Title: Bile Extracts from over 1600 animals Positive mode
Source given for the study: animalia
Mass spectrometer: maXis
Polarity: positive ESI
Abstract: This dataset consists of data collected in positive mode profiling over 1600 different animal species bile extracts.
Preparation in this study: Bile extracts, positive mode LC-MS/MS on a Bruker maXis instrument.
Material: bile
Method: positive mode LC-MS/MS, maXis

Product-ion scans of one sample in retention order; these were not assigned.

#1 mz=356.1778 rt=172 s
268.141(100)
269.124(69)
120.081(66)
286.150(59)
240.145(27)
341.192(24)
323.177(18)
200.138(14)
251.106(11)
129.101(11)
136.075(10)
112.088(10)
236.132(9)
121.084(9)
208.091(9)
132.102(9)
270.127(8)
342.188(8)
351.177(8)
226.120(7)
227.108(7)
324.187(7)

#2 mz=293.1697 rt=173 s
211.152(100)
228.182(92)
256.174(72)
112.088(55)
129.103(44)
157.108(38)
215.141(36)
255.191(28)
136.078(25)
282.193(24)
273.199(23)
169.135(21)
229.189(18)
194.128(17)
141.102(16)
212.159(16)
257.178(15)
228.124(14)
197.135(13)
239.154(12)
249.121(12)
196.143(12)

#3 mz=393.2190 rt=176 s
128.106(100)
136.074(41)
230.140(28)
169.134(24)
120.082(21)
207.112(20)
273.174(20)
129.103(19)
231.170(14)
233.134(13)
226.118(11)
309.178(10)
164.107(9)
227.170(9)
171.110(8)
231.144(8)
165.103(7)
203.103(7)
156.082(7)
121.082(6)
110.071(6)
186.123(6)

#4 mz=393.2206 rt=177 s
128.106(100)
136.075(78)
120.080(78)
129.103(66)
230.139(55)
169.132(49)
233.130(48)
207.113(41)
273.175(26)
309.184(24)
282.137(21)
248.157(20)
110.071(17)
137.079(17)
141.097(16)
231.174(16)
227.177(16)
186.117(16)
132.102(15)
185.093(15)
147.116(15)
166.068(14)

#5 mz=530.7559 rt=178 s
120.081(100)
200.139(69)
129.103(48)
228.137(48)
215.139(47)
187.109(43)
201.122(38)
203.099(37)
229.153(34)
183.113(33)
229.134(31)
201.139(31)
229.125(30)
143.117(28)
186.124(28)
217.093(24)
195.089(23)
263.105(23)
102.057(23)
116.070(20)
215.114(18)
214.117(16)

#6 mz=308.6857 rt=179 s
129.102(100)
183.151(51)
200.167(32)
271.209(30)
132.103(27)
155.117(26)
210.160(22)
198.122(22)
175.119(20)
136.073(19)
244.162(18)
299.212(18)
228.173(16)
264.156(16)
269.160(15)
120.078(15)
281.193(15)
147.107(14)
265.157(14)
181.094(14)
119.051(13)
209.092(13)

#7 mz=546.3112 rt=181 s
173.091(100)
145.097(84)
302.136(62)
215.139(58)
226.156(50)
201.124(33)
129.101(31)
197.125(30)
213.088(29)
169.134(19)
302.090(17)
303.130(17)
245.182(16)
229.113(16)
284.119(16)
174.099(15)
155.112(15)
185.091(15)
136.075(14)
183.109(14)
143.120(13)
187.113(13)

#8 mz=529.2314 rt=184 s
120.081(100)
200.138(55)
187.107(47)
249.119(41)
166.086(40)
228.134(31)
129.101(27)
253.119(26)
277.121(25)
245.113(23)
229.152(16)
201.124(15)
211.109(14)
207.116(14)
203.103(13)
215.135(12)
250.126(12)
155.117(12)
136.075(11)
186.085(10)
110.070(9)
141.100(9)

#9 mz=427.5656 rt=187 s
237.133(100)
166.061(38)
120.065(36)
110.071(35)
220.107(34)
350.217(30)
129.102(29)
209.140(27)
251.151(20)
213.086(13)
223.154(13)
215.139(13)
352.197(13)
102.056(12)
238.137(11)
280.137(9)
342.128(9)
180.102(9)
136.076(8)
240.134(8)
203.115(8)
267.117(7)

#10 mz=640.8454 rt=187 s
237.134(100)
166.060(29)
350.216(27)
220.109(26)
209.138(23)
129.104(16)
451.264(14)
238.136(13)
612.310(8)
229.155(7)
351.219(7)
470.222(7)
110.071(7)
215.135(7)
251.146(7)
452.269(6)
213.087(6)
532.287(6)
171.118(5)
398.233(5)
342.130(5)
380.193(5)

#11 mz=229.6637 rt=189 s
197.103(100)
214.130(34)
129.102(14)
138.060(12)
198.108(12)
115.087(10)
180.075(9)
112.087(9)
172.108(8)
185.103(7)
225.171(6)
155.085(6)
215.130(5)
183.048(4)
197.166(4)
156.077(3)
152.081(3)
132.099(3)

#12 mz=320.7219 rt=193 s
244.166(100)
129.102(50)
147.112(34)
143.115(25)
201.121(20)
199.182(20)
110.074(18)
185.090(17)
157.104(16)
245.165(16)
137.044(16)
120.083(15)
185.163(13)
112.087(12)
167.079(11)
132.103(10)
186.127(10)
130.084(9)
226.158(9)
184.092(9)
164.071(9)
270.184(9)

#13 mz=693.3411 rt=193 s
629.343(100)
693.343(57)
630.338(39)
268.138(19)
516.260(17)
269.152(15)
334.147(14)
444.235(13)
110.072(12)
240.143(11)
398.150(9)
120.079(8)
631.338(8)
251.109(8)
203.112(7)
209.103(6)
129.102(5)
563.262(5)
187.111(4)
517.249(4)
229.150(4)
181.103(4)

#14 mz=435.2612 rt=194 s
129.103(100)
229.154(86)
322.184(86)
120.081(62)
259.151(60)
418.239(57)
385.259(51)
305.165(50)
157.109(49)
215.129(37)
279.145(37)
112.088(34)
207.111(34)
103.052(34)
112.077(32)
302.195(31)
279.167(30)
217.131(30)
253.169(27)
288.207(27)
230.159(27)
270.172(26)

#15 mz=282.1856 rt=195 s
120.081(100)
268.178(31)
129.103(27)
157.109(23)
174.135(22)
112.086(21)
166.086(17)
191.119(11)
251.149(7)
110.071(7)
234.134(7)
140.083(6)
235.141(6)
208.140(6)
209.128(5)
121.082(5)
240.179(5)
115.089(5)
103.055(5)
167.091(5)
214.188(4)
175.114(4)

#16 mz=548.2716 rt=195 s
263.137(100)
226.155(87)
217.081(70)
245.077(51)
237.123(32)
129.102(25)
488.279(22)
136.075(19)
328.108(18)
346.125(18)
264.140(18)
265.119(14)
181.062(13)
227.156(12)
489.290(11)
199.072(10)
285.153(9)
325.222(7)
218.085(7)
120.081(6)
235.142(6)
214.117(5)

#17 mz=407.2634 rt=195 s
136.076(100)
129.102(81)
120.078(45)
128.108(39)
110.072(24)
247.104(20)
287.193(18)
132.102(17)
249.120(15)
136.040(13)
230.135(12)
279.160(12)
197.162(12)
197.129(11)
276.130(11)
224.176(11)
186.126(11)
137.078(10)
129.073(10)
137.050(10)
231.147(10)
166.086(9)

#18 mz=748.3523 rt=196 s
245.075(100)
229.155(88)
120.080(44)
276.131(40)
217.082(39)
165.104(23)
392.139(22)
230.158(19)
246.080(15)
409.171(14)
520.200(12)
339.199(11)
209.093(11)
277.132(9)
121.082(8)
393.150(8)
259.113(7)
687.344(7)
410.182(7)
340.177(6)
229.091(5)
218.085(5)

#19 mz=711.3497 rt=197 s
647.350(100)
711.348(82)
648.356(38)
534.264(12)
462.246(12)
269.123(11)
649.360(7)
258.153(7)
286.147(7)
352.160(4)
187.107(4)
629.342(4)
120.081(4)
251.114(4)
398.149(4)
231.113(4)
577.269(3)
598.265(3)
518.307(3)
582.307(3)
535.260(3)
334.147(3)

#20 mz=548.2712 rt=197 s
263.135(100)
285.154(90)
226.154(84)
245.076(64)
186.125(58)
217.082(57)
129.102(40)
143.120(39)
229.151(32)
328.110(30)
214.117(29)
244.131(28)
120.081(26)
207.111(25)
171.111(23)
264.144(22)
237.124(21)
488.283(20)
300.124(19)
173.127(18)
173.092(18)
229.114(17)

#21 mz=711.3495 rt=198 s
647.355(100)
711.354(76)
648.350(39)
269.123(25)
462.241(11)
534.265(11)
286.150(11)
187.108(8)
649.367(8)
709.347(7)
251.115(7)
352.157(7)
398.146(7)
120.081(6)
129.101(6)
155.079(6)
397.208(5)
284.124(5)
518.302(5)
173.124(5)
258.151(5)
334.143(5)

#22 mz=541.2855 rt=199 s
129.102(100)
279.131(69)
120.080(63)
156.076(61)
226.154(60)
229.152(54)
187.106(43)
169.095(40)
216.095(39)
215.138(38)
277.111(36)
166.084(33)
240.132(26)
129.068(24)
297.193(24)
201.088(23)
143.120(22)
105.067(22)
255.148(22)
173.094(22)
423.239(21)
136.073(21)

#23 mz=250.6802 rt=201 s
239.149(100)
185.103(35)
225.169(34)
183.151(23)
242.195(16)
180.101(15)
240.156(15)
157.106(14)
112.087(14)
197.128(11)
143.082(8)
140.084(8)
97.075(7)
211.142(6)
137.045(6)
115.086(6)
174.141(5)
241.156(5)
210.154(5)
113.094(5)
208.149(5)
226.163(4)

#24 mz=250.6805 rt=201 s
239.150(100)
225.170(38)
112.087(25)
185.099(24)
157.106(18)
197.127(14)
180.102(13)
183.149(12)
240.154(10)
226.177(10)
242.193(9)
140.082(9)
143.081(7)
137.040(7)
222.130(6)
210.158(6)
168.074(6)
115.084(5)
132.100(5)
138.065(5)
120.082(5)
180.073(5)

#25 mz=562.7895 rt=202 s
187.107(100)
280.138(61)
120.080(30)
393.220(21)
110.072(17)
201.124(14)
188.108(13)
215.140(12)
365.218(12)
229.155(11)
129.101(11)
201.088(10)
394.221(10)
251.152(9)
262.125(9)
520.292(6)
199.109(6)
189.093(6)
245.114(6)
263.133(6)
143.081(5)
197.122(5)

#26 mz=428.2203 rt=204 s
280.140(100)
120.081(75)
166.086(38)
110.073(35)
393.225(21)
129.103(19)
262.130(18)
209.100(16)
169.099(15)
365.230(13)
263.137(13)
156.073(13)
223.152(12)
231.111(11)
102.058(11)
237.121(11)
121.084(10)
281.136(9)
136.077(9)
251.147(9)
277.111(8)
141.102(8)

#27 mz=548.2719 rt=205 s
263.137(100)
226.154(88)
217.082(71)
245.076(47)
237.123(31)
129.101(29)
488.286(27)
328.111(19)
346.121(17)
181.060(17)
136.075(17)
265.118(15)
264.142(15)
227.159(12)
199.072(12)
489.292(9)
246.080(9)
325.221(8)
391.230(8)
491.179(7)
197.130(6)
218.083(6)

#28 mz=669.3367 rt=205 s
263.140(100)
226.154(92)
215.137(68)
488.283(53)
489.292(27)
245.073(23)
129.102(22)
340.148(22)
197.128(20)
264.144(16)
587.354(15)
258.109(15)
328.116(14)
225.123(14)
159.091(14)
186.122(13)
263.093(12)
243.130(11)
227.159(10)
358.162(10)
391.233(10)
217.081(10)

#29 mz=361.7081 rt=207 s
129.101(100)
173.129(97)
226.118(60)
244.125(56)
120.082(50)
198.125(27)
294.178(24)
130.103(19)
279.170(19)
136.074(16)
174.128(15)
201.115(14)
128.110(13)
137.044(13)
186.127(13)
246.188(13)
209.096(13)
216.098(13)
359.203(12)
227.103(12)
227.127(12)
208.111(12)

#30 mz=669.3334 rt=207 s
263.135(100)
215.140(74)
226.155(71)
258.106(42)
488.295(40)
197.125(36)
229.152(33)
129.102(30)
489.288(22)
245.078(21)
263.103(21)
622.020(17)
201.124(16)
423.226(16)
227.170(16)
225.123(15)
243.134(15)
587.342(15)
216.145(15)
346.122(15)
227.097(15)
120.078(14)

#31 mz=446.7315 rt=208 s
130.053(100)
256.140(88)
147.077(77)
171.149(77)
136.075(63)
284.138(58)
199.145(54)
159.090(49)
187.142(45)
248.123(45)
238.121(27)
233.128(27)
215.136(25)
129.101(24)
231.098(23)
257.148(22)
385.187(20)
173.129(19)
120.078(19)
170.042(18)
187.091(15)
216.140(14)

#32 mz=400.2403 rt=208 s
120.081(100)
143.118(54)
207.109(25)
255.144(25)
129.102(19)
181.133(19)
157.099(19)
185.090(18)
272.169(16)
175.120(15)
212.138(14)
173.128(13)
172.108(12)
171.113(11)
167.086(11)
209.131(10)
187.148(9)
208.118(9)
223.156(9)
287.169(9)
197.101(9)
227.131(8)

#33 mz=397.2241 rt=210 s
187.144(100)
129.103(48)
120.079(31)
244.129(27)
226.115(21)
260.194(20)
283.141(13)
188.147(8)
209.088(8)
207.117(7)
185.095(6)
197.096(6)
157.070(6)
211.145(6)
205.095(5)
142.133(5)
157.099(5)
395.228(5)
215.147(5)
301.150(5)
171.110(5)
198.121(5)

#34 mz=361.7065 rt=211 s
129.102(100)
173.127(91)
226.121(50)
120.080(39)
209.090(38)
244.129(35)
184.106(16)
174.130(12)
128.104(10)
304.167(10)
201.125(10)
258.160(9)
227.107(8)
130.110(8)
198.122(8)
121.083(8)
279.168(8)
231.143(8)
245.123(6)
229.120(5)
199.105(5)
180.112(4)

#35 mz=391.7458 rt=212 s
215.138(100)
187.107(35)
120.080(28)
342.188(26)
173.129(24)
240.142(16)
199.177(15)
302.135(13)
284.124(11)
298.178(11)
188.113(11)
114.063(10)
186.122(10)
226.123(9)
174.130(9)
230.151(9)
149.021(9)
314.182(9)
157.102(9)
105.072(8)
199.147(8)
217.094(8)

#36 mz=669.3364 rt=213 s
263.138(100)
226.154(79)
215.139(66)
488.285(60)
197.128(23)
245.075(21)
225.122(19)
340.149(18)
587.356(17)
489.288(17)
264.140(16)
346.123(12)
328.113(11)
570.238(11)
391.231(11)
243.135(10)
129.102(10)
227.156(10)
552.229(10)
358.156(8)
217.081(7)
325.222(7)

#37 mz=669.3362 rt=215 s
263.137(100)
226.154(82)
215.138(67)
488.286(61)
197.128(28)
264.140(21)
245.077(20)
225.124(20)
587.354(17)
340.146(17)
328.114(15)
489.289(15)
129.102(14)
346.123(14)
570.241(13)
243.131(12)
552.227(12)
227.156(11)
358.159(10)
391.233(10)
216.141(9)
265.117(8)

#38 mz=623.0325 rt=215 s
540.005(100)
623.032(93)
477.988(42)
558.019(35)
393.973(23)
475.993(23)
455.985(18)
415.971(14)
413.973(12)
541.007(11)
351.959(11)
331.953(11)
457.981(7)
289.943(6)
353.959(5)
373.967(5)
287.948(5)
478.994(5)
290.925(4)
333.947(4)
329.956(4)
559.016(4)

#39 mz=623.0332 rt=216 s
540.005(100)
623.032(85)
477.990(41)
558.018(36)
475.992(25)
393.970(25)
455.988(22)
331.954(16)
415.971(15)
413.974(14)
541.008(12)
351.959(8)
289.945(8)
373.965(7)
457.981(6)
287.945(5)
395.966(5)
478.978(5)
290.927(5)
269.937(4)
274.932(4)
125.991(4)

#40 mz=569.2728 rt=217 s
237.122(100)
136.075(36)
120.080(30)
265.122(26)
184.075(22)
110.073(20)
192.101(19)
238.125(19)
235.114(18)
213.106(17)
229.156(15)
215.136(15)
166.060(14)
229.133(14)
382.181(13)
239.128(13)
283.138(12)
186.125(11)
266.126(11)
207.123(10)
143.117(10)
342.231(9)

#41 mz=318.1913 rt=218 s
129.101(100)
120.081(95)
235.105(34)
270.177(16)
172.074(14)
200.075(14)
103.057(13)
197.161(13)
137.042(12)
200.106(11)
236.114(10)
130.064(10)
242.183(9)
300.160(9)
130.106(9)
245.190(8)
276.160(8)
130.087(8)
143.077(8)
259.146(8)
134.098(7)
191.086(7)

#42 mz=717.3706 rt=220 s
213.161(100)
509.233(67)
265.156(56)
185.164(54)
120.081(45)
245.099(45)
326.242(31)
353.218(24)
466.317(23)
442.201(23)
245.079(22)
392.160(20)
229.151(20)
371.225(19)
466.279(19)
395.261(18)
201.125(18)
263.132(17)
254.148(16)
686.294(15)
371.151(15)
412.188(14)

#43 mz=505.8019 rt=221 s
215.139(100)
216.142(10)
201.125(6)
385.218(6)
120.080(4)
229.116(4)
137.042(4)
169.131(3)
328.225(3)
197.134(3)

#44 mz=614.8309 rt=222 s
245.076(100)
217.084(79)
184.074(42)
120.081(22)
571.400(20)
344.141(19)
458.307(18)
315.122(17)
214.131(16)
612.346(14)
229.122(12)
328.128(12)
215.146(11)
102.059(11)
285.119(11)
129.099(11)
227.123(11)
258.105(11)
204.137(10)
412.197(10)
246.064(10)
199.049(10)

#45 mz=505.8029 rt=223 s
215.139(100)
185.161(23)
213.160(18)
147.076(18)
284.141(13)
248.121(13)
130.052(12)
216.145(12)
136.076(11)
256.140(10)
120.080(10)
137.042(9)
201.124(9)
159.093(8)
229.117(7)
385.222(6)
184.077(6)
503.285(6)
285.145(6)
312.224(6)
235.139(5)
129.100(5)

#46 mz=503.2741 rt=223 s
215.139(100)
213.156(75)
185.165(65)
137.045(34)
136.074(32)
147.075(30)
284.131(30)
248.120(24)
130.057(23)
256.144(23)
120.079(21)
503.269(19)
159.091(19)
185.143(18)
235.142(15)
385.194(15)
235.113(14)
385.175(14)
211.142(13)
263.139(13)
216.139(13)
201.126(13)

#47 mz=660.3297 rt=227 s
263.138(100)
488.285(52)
226.155(49)
340.151(31)
245.074(26)
328.112(21)
264.144(20)
129.102(18)
552.231(17)
197.126(17)
587.365(15)
570.243(15)
489.291(12)
237.125(11)
225.126(10)
102.056(9)
571.255(9)
325.217(9)
227.164(9)
229.156(8)
391.241(8)
265.117(8)

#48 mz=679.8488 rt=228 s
199.145(100)
136.075(65)
171.149(59)
362.209(18)
272.139(16)
499.246(15)
622.034(14)
233.124(13)
172.154(12)
300.132(12)
597.336(11)
469.254(11)
166.089(11)
200.149(10)
388.176(10)
317.190(10)
580.792(9)
215.140(9)
621.992(8)
499.745(7)
490.257(7)
258.135(7)

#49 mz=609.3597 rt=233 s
215.138(100)
184.073(16)
216.142(13)
104.109(4)
254.144(3)

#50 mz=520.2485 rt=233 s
237.123(100)
235.118(28)
136.075(17)
285.134(12)
238.127(11)
257.140(10)
265.119(10)
192.102(10)
382.185(9)
166.061(9)
120.080(9)
110.073(9)
193.094(6)
236.123(6)
283.140(5)
207.124(5)
400.158(5)
174.089(5)
364.179(4)
518.264(4)
237.066(4)
137.046(4)

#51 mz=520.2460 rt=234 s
237.124(100)
235.117(36)
120.082(25)
136.077(25)
518.274(23)
257.139(18)
110.072(15)
166.061(14)
192.100(14)
238.126(14)
285.128(14)
193.093(12)
265.117(11)
382.184(9)
497.215(8)
207.122(8)
502.279(7)
236.123(6)
137.050(6)
101.065(5)
210.074(5)
229.156(5)

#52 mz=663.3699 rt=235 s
183.150(100)
342.235(87)
211.145(59)
120.082(47)
245.187(24)
169.134(24)
197.128(23)
245.132(18)
184.072(18)
343.235(18)
235.102(17)
588.246(16)
427.288(16)
184.148(14)
304.129(14)
296.194(14)
207.110(13)
229.146(13)
489.318(12)
322.138(11)
571.245(11)
622.026(11)

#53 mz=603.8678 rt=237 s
215.138(100)
277.117(47)
259.105(35)
120.080(32)
104.108(15)
216.138(15)
390.192(14)
229.150(12)
143.117(12)
184.074(11)
228.133(10)
260.094(10)
201.107(9)
245.123(9)
594.356(8)
501.249(8)
593.364(8)
207.110(7)
137.048(7)
226.150(7)
233.154(7)
277.068(7)

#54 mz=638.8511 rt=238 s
279.133(100)
280.135(19)
364.144(17)
212.105(10)
235.104(9)
207.110(8)
184.073(8)
120.084(7)
233.129(6)
335.232(5)
527.314(4)
281.180(4)
215.132(4)
208.116(4)
243.135(4)
392.216(4)
229.133(4)
325.165(4)
262.128(3)
412.294(3)
263.139(3)
182.079(3)

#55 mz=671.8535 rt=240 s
199.143(100)
171.149(70)
136.076(64)
362.208(16)
491.253(13)
200.146(12)
572.791(12)
256.145(11)
172.153(11)
137.079(10)
491.749(10)
233.126(9)
284.132(9)
261.122(7)
259.148(7)
260.139(6)
573.272(6)
125.070(5)
597.326(5)
492.252(5)
363.215(5)
317.183(5)

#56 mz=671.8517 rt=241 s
199.143(100)
171.149(77)
136.074(71)
362.207(15)
256.140(14)
491.255(14)
284.135(13)
200.147(12)
261.124(10)
317.182(9)
597.302(8)
572.774(8)
172.151(7)
491.738(7)
120.081(7)
469.251(7)
233.124(6)
363.211(6)
235.144(6)
159.095(6)
125.070(6)
284.097(5)

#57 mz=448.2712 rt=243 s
209.131(100)
227.142(42)
337.255(38)
199.151(38)
412.282(36)
183.116(29)
211.148(27)
335.221(25)
197.126(24)
171.121(24)
225.167(24)
253.166(23)
187.114(20)
159.117(19)
120.080(19)
185.139(19)
185.093(18)
337.215(17)
158.084(16)
210.135(16)
225.121(16)
215.182(16)

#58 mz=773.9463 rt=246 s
462.265(100)
480.276(43)
463.269(29)
498.286(29)
337.250(15)
481.280(12)
516.297(11)
464.267(9)
499.291(9)
338.255(4)
482.277(4)
517.300(3)

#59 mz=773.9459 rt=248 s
462.266(100)
480.276(43)
463.269(30)
498.286(30)
337.251(15)
481.280(13)
516.297(11)
499.290(9)
464.268(9)
338.254(4)
482.278(4)
517.302(3)

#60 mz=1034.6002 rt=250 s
462.266(100)
480.276(48)
498.287(32)
463.269(32)
481.280(15)
337.251(12)
516.297(12)
499.290(10)
464.267(10)
1031.594(7)
482.278(5)
1032.597(5)
517.301(4)
500.289(3)
338.254(3)

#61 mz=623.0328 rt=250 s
540.006(100)
623.033(99)
477.990(40)
558.016(33)
393.969(22)
475.994(22)
455.986(18)
413.976(16)
415.973(16)
541.009(12)
331.953(10)
351.959(7)
289.948(7)
457.978(6)
478.984(5)
353.954(5)
329.960(5)
333.949(4)
291.939(4)
559.019(4)
395.966(4)
125.991(4)

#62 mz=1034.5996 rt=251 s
462.265(100)
480.276(47)
463.269(32)
498.287(32)
481.280(15)
337.251(12)
516.297(12)
499.290(10)
464.268(10)
1031.595(6)
1032.599(4)
482.277(4)
517.301(4)
338.254(3)
500.289(3)

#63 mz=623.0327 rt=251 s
623.031(100)
540.006(93)
477.989(37)
558.015(30)
475.992(21)
393.970(20)
455.987(17)
413.976(13)
415.972(11)
331.954(11)
541.008(10)
351.960(8)
457.981(7)
289.945(6)
478.980(6)
353.957(5)
269.936(4)
559.020(4)
290.926(4)
373.964(4)
395.967(4)
